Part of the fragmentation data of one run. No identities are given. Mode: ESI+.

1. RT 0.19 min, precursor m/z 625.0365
622.029 999
623.031 171
540.006 103
477.990 39
558.016 36
475.994 22
393.970 18
455.988 17
415.972 14
541.009 14
413.978 13
331.953 10

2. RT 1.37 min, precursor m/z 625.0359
622.029 999
623.032 172
540.005 100
477.989 37
558.016 34
475.994 20
393.971 18
455.987 17
541.007 13
415.973 12
413.978 12

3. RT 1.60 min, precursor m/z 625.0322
622.029 999
623.032 173
540.006 103
477.989 38
558.016 34
475.993 23
393.970 19
455.988 16
541.007 14
413.976 14
415.973 12
331.953 10

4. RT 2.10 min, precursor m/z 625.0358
622.029 999
623.032 175
540.006 101
477.989 36
558.016 34
393.971 18
475.993 17
455.987 15
415.972 14
541.008 14
413.977 12

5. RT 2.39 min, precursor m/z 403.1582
403.159 999
202.104 115
145.050 82
123.118 53
359.241 51

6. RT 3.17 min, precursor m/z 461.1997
461.199 999
459.182 101
129.103 53
202.105 40

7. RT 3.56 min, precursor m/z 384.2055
384.205 999
202.109 191
133.086 167
331.216 154
382.202 135
381.700 123
277.103 115
145.052 110
251.082 101
313.207 100
89.060 98
163.033 92
129.053 84

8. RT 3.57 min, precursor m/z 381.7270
202.109 999
331.217 635
123.118 431
207.058 390
313.206 370
359.186 367
102.092 364
133.085 338
218.101 323
89.058 317
251.082 274
321.126 256
163.029 250
145.048 230

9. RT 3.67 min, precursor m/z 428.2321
428.232 999
425.225 257
425.724 181
202.107 81
133.089 78
196.084 71
403.211 67
344.143 49
426.233 48
145.051 45
240.109 45
177.114 45
134.091 43
155.075 39

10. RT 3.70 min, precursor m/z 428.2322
428.231 999
425.224 212
425.722 161
133.086 94
202.108 64
207.054 57
177.113 53
277.099 49
89.061 46
218.096 46
403.215 35

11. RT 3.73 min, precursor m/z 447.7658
133.085 999
89.058 758
202.106 671
262.125 627
218.099 623
123.117 618
177.114 463
251.078 454
240.114 439
144.081 425
425.219 405
231.146 381

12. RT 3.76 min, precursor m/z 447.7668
89.061 999
133.086 580
124.082 457
144.078 419
425.223 410
251.084 396
102.091 372
124.122 368

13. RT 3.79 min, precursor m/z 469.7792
89.058 999
202.109 943
133.086 923
182.029 839
447.243 791
177.113 659
251.077 610
144.078 590
102.092 569
238.090 548

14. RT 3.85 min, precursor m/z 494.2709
494.272 999
385.046 116
491.259 113
492.262 92
133.085 89
89.061 76
491.191 54
177.113 49
144.077 46
123.120 45
202.109 44
491.743 43

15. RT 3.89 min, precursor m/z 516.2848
516.285 999
385.050 122
513.273 111
333.061 71
133.086 63
202.106 56
513.771 56
385.022 50
166.095 47

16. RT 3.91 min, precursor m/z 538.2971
538.299 999
535.296 74
535.779 56
535.248 47
177.109 37
86.098 37
536.295 28
89.059 28

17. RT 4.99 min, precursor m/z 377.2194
377.222 999
375.206 136

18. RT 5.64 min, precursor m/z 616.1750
616.177 999
557.163 228
558.168 92
614.185 64
540.007 43
558.019 25
559.172 22
477.986 21
393.973 15
475.998 12
543.149 11
455.984 10
413.973 8
415.969 7

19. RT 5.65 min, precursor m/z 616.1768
616.178 999
557.164 313
558.167 126
614.181 63
555.168 23
559.168 17
540.005 14
498.148 12
556.170 11
558.023 7
543.144 7
393.969 6
475.993 6

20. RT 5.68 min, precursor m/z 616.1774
616.177 999
557.164 360
558.167 134
614.181 74
559.169 25
555.169 23
498.152 14
556.171 10
543.148 7
540.004 7

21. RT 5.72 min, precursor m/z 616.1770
616.178 999
557.164 277
558.167 112
614.183 71
559.170 20
555.168 20
498.150 9
556.170 9
543.149 6

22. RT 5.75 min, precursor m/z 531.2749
119.086 999
133.065 165
120.089 104
263.127 89
135.080 68
111.044 40
118.086 37
129.054 27
83.048 24
107.086 21
161.097 19
91.056 18
264.134 17
235.149 15

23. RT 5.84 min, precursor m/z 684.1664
656.171 999
521.141 655
594.168 579
657.175 539
595.171 183
522.142 175
437.196 169
681.465 165
498.153 121
658.174 115
612.175 113
654.180 109
579.140 105
539.142 99

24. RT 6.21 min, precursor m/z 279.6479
184.075 999
104.108 486
216.980 270
112.991 269
190.963 253
154.943 243
125.001 235
228.979 224
172.955 221
198.968 216
149.012 211
86.098 204
180.957 193
136.932 181

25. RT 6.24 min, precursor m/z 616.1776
616.177 999
557.166 223
558.167 98
614.182 68
540.004 55
477.993 32
555.164 23
572.151 22
558.019 18
559.172 16
455.986 14
413.975 12
475.998 10
437.200 9

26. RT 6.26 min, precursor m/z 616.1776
616.177 999
557.164 293
558.167 150
614.179 81
540.006 60
477.991 24
557.102 22
555.173 22
393.966 21
558.015 21
572.151 20
475.992 19
559.171 18
413.979 18

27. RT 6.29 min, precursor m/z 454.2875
255.233 999
313.274 267
256.236 212
164.128 54
257.245 54
314.279 53
454.283 46

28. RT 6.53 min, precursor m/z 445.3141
445.314 999
85.026 59
93.070 18
95.087 17
437.180 17

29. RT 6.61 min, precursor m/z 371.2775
371.277 999
297.487 191
276.488 107
307.493 104
247.933 72
308.488 53

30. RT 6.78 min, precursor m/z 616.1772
616.178 999
540.007 396
557.166 243
477.986 147
558.167 131
475.997 120
558.019 111
393.972 88
455.985 84
614.171 74
557.289 57
614.332 53
395.966 52
555.185 51

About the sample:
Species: Mus musculus
Instrument: impact
Preparation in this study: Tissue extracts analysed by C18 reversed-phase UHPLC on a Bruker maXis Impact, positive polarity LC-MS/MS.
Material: cervix
Method: C18 RP-UHPLC positive maXis Impact
MassIVE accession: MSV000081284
